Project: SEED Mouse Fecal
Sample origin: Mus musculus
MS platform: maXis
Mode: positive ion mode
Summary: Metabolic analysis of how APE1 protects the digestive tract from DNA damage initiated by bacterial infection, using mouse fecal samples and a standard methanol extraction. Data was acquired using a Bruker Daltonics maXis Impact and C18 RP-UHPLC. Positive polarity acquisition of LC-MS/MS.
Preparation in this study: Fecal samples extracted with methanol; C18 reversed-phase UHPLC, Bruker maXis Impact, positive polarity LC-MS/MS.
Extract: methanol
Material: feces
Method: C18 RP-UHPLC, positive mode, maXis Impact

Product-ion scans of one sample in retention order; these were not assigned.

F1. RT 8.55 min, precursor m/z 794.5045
mz = [99.0788, 117.0882, 175.1299, 765.5052, 791.4929, 791.8281, 792.1618, 792.4955, 792.8260, 794.5036]
I = [0.01, 0.01, 0.01, 0.01, 0.03, 0.04, 0.03, 0.02, 0.01, 1.00]

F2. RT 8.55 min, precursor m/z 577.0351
mz = [123.0364, 197.0728, 237.1035, 313.1898, 389.2422, 574.0085, 574.3444, 574.6859, 575.3956, 577.0310]
I = [0.02, 0.02, 0.02, 0.02, 0.02, 0.05, 0.06, 0.02, 0.02, 1.00]

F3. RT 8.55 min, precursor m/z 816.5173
mz = [117.0882, 175.1279, 783.4816, 783.9807, 784.4869, 788.0135, 791.4921, 791.8270, 792.1590, 816.5175]
I = [0.02, 0.01, 0.03, 0.04, 0.01, 0.02, 0.02, 0.03, 0.02, 1.00]

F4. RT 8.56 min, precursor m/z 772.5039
mz = [117.0908, 175.1308, 361.1813, 743.5023, 743.9974, 772.5023]
I = [0.01, 0.01, 0.01, 0.01, 0.01, 1.00]

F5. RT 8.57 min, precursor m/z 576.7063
mz = [123.0408, 197.0781, 349.1861, 389.2462, 447.2815, 476.2896, 574.0182, 574.3528, 574.6857, 576.7057]
I = [0.03, 0.01, 0.01, 0.01, 0.02, 0.01, 0.02, 0.03, 0.01, 1.00]

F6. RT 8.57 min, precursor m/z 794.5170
mz = [761.4758, 761.9843, 765.5116, 776.8294, 777.1652, 791.5040, 791.8394, 792.1743, 792.5062, 794.5154]
I = [0.02, 0.01, 0.01, 0.01, 0.01, 0.05, 0.06, 0.04, 0.02, 1.00]

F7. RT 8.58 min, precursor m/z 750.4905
mz = [117.0898, 433.2405, 721.4832, 721.9866, 747.4770, 747.8126, 748.1470, 748.4789, 750.4893]
I = [0.01, 0.01, 0.01, 0.01, 0.02, 0.03, 0.02, 0.01, 1.00]

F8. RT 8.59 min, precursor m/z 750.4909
mz = [117.0904, 721.4890, 721.9876, 722.4924, 747.4805, 747.8157, 748.1515, 748.4850, 748.8225, 750.4911]
I = [0.01, 0.01, 0.01, 0.01, 0.04, 0.05, 0.03, 0.01, 0.01, 1.00]

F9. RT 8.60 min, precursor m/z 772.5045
mz = [117.0923, 743.4970, 744.0092, 747.4852, 747.8161, 748.1492, 748.4828, 748.8194, 768.9708, 772.5043]
I = [0.01, 0.01, 0.01, 0.02, 0.03, 0.02, 0.01, 0.01, 0.01, 1.00]

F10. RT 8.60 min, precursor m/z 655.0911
mz = [389.2505, 447.2916, 505.3347, 595.3921, 595.7292, 600.0662, 652.0698, 652.4044, 652.7370, 655.0903]
I = [0.04, 0.05, 0.03, 0.04, 0.04, 0.03, 0.09, 0.07, 0.05, 1.00]

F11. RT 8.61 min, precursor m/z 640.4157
mz = [175.1317, 389.2502, 585.3896, 622.7177, 623.0502, 637.3939, 637.7269, 638.0621, 638.3926, 640.4149]
I = [0.02, 0.02, 0.03, 0.02, 0.02, 0.13, 0.14, 0.09, 0.03, 1.00]

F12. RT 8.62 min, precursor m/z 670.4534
mz = [117.0897, 505.3323, 610.0717, 610.4084, 615.0737, 668.7482, 670.4536]
I = [0.01, 0.01, 0.01, 0.01, 0.01, 0.01, 1.00]

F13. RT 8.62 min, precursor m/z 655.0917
mz = [117.0900, 175.1324, 313.1971, 389.2501, 447.2925, 505.3330, 652.0674, 652.4057, 652.7340, 655.0909]
I = [0.04, 0.02, 0.02, 0.04, 0.03, 0.03, 0.04, 0.03, 0.03, 1.00]

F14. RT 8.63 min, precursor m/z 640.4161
mz = [447.2911, 585.3913, 585.7285, 622.7235, 637.3906, 637.7280, 638.0619, 638.3910, 638.7241, 640.4155]
I = [0.01, 0.01, 0.02, 0.01, 0.09, 0.08, 0.05, 0.03, 0.02, 1.00]

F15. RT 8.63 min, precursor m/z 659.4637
mz = [389.2486, 447.2917, 505.3322, 563.3771, 621.4156, 640.0808, 640.4149, 640.7510, 655.7618, 656.0933]
I = [0.66, 0.62, 0.54, 0.43, 0.36, 1.00, 0.70, 0.40, 0.46, 0.66]

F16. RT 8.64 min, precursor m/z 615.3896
mz = [117.0883, 447.2943, 593.3666, 593.6984, 596.0563, 596.3845, 611.7337, 612.0718, 612.3988, 615.3883]
I = [0.02, 0.02, 0.04, 0.03, 0.02, 0.04, 0.02, 0.04, 0.02, 1.00]

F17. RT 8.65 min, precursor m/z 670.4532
mz = [117.0899, 615.0769, 625.4053, 625.7390, 668.7491, 670.4526]
I = [0.01, 0.01, 0.01, 0.01, 0.01, 1.00]

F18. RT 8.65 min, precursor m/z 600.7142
mz = [117.0903, 123.0400, 175.1338, 181.0836, 447.2894, 505.3282, 581.3771, 582.0417, 597.3834, 600.7136]
I = [0.02, 0.02, 0.01, 0.01, 0.01, 0.01, 0.02, 0.01, 0.01, 1.00]

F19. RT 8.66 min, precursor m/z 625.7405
mz = [477.9917, 540.0032, 541.0049, 622.0269, 622.7153, 623.0333, 623.3854, 623.7148, 624.0327, 625.7388]
I = [0.03, 0.08, 0.03, 0.34, 0.10, 0.48, 0.07, 0.03, 0.08, 1.00]

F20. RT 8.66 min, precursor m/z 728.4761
mz = [673.4451, 673.7758, 699.4749, 699.9785, 700.4752, 703.4525, 703.7880, 704.1263, 704.4612, 728.4765]
I = [0.01, 0.01, 0.02, 0.02, 0.01, 0.03, 0.03, 0.02, 0.01, 1.00]

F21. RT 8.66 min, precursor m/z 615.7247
mz = [117.0885, 389.2475, 447.2903, 593.3639, 593.7007, 594.0377, 596.0558, 596.3859, 596.7245, 615.7239]
I = [0.05, 0.06, 0.05, 0.10, 0.09, 0.06, 0.09, 0.09, 0.06, 1.00]

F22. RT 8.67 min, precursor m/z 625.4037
mz = [393.9694, 413.9747, 455.9849, 475.9897, 477.9868, 540.0027, 558.0137, 622.0251, 623.0291, 625.4025]
I = [0.03, 0.03, 0.02, 0.03, 0.06, 0.14, 0.04, 1.00, 0.23, 0.74]

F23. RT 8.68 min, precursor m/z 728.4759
mz = [389.2109, 673.7775, 699.4738, 699.9784, 700.4756, 703.4517, 703.7868, 704.1194, 704.4531, 728.4750]
I = [0.01, 0.01, 0.03, 0.02, 0.01, 0.05, 0.06, 0.05, 0.02, 1.00]

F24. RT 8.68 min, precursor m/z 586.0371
mz = [181.0823, 299.1381, 389.2452, 447.2883, 564.3491, 566.6989, 567.0372, 567.3683, 582.7162, 586.0360]
I = [0.02, 0.02, 0.02, 0.02, 0.02, 0.02, 0.03, 0.02, 0.02, 1.00]

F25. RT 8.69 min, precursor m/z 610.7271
mz = [117.0908, 123.0384, 200.9508, 389.2464, 447.2899, 608.0370, 608.3719, 608.7047, 609.0450, 610.7264]
I = [0.02, 0.02, 0.02, 0.01, 0.01, 0.07, 0.09, 0.04, 0.01, 1.00]

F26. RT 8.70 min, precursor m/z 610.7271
mz = [123.0414, 133.0824, 200.9485, 429.2773, 447.2869, 505.3270, 608.0360, 608.3734, 608.7106, 610.7261]
I = [0.01, 0.01, 0.03, 0.01, 0.01, 0.01, 0.03, 0.03, 0.02, 1.00]

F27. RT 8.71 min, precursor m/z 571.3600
mz = [117.0899, 123.0396, 237.1064, 333.1473, 549.3317, 552.0267, 552.3571, 552.6988, 569.3011, 571.3592]
I = [0.02, 0.03, 0.02, 0.02, 0.02, 0.02, 0.04, 0.01, 0.02, 1.00]

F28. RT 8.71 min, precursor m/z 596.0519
mz = [123.0410, 237.1086, 389.2484, 447.2841, 505.3316, 593.3622, 593.6971, 594.0319, 594.3652, 596.0508]
I = [0.01, 0.01, 0.02, 0.01, 0.01, 0.07, 0.07, 0.03, 0.01, 1.00]

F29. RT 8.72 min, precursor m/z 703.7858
mz = [644.0887, 644.4235, 648.7572, 699.9729, 700.4744, 700.7573, 700.9755, 701.0966, 701.4316, 703.7841]
I = [0.07, 0.06, 0.04, 0.08, 0.19, 0.05, 0.11, 0.04, 0.04, 1.00]

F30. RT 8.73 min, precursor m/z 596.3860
mz = [87.0418, 117.0890, 181.0815, 389.2420, 447.2818, 505.3345, 593.3625, 593.6976, 594.0311, 596.3846]
I = [0.01, 0.01, 0.01, 0.01, 0.01, 0.01, 0.03, 0.02, 0.01, 1.00]
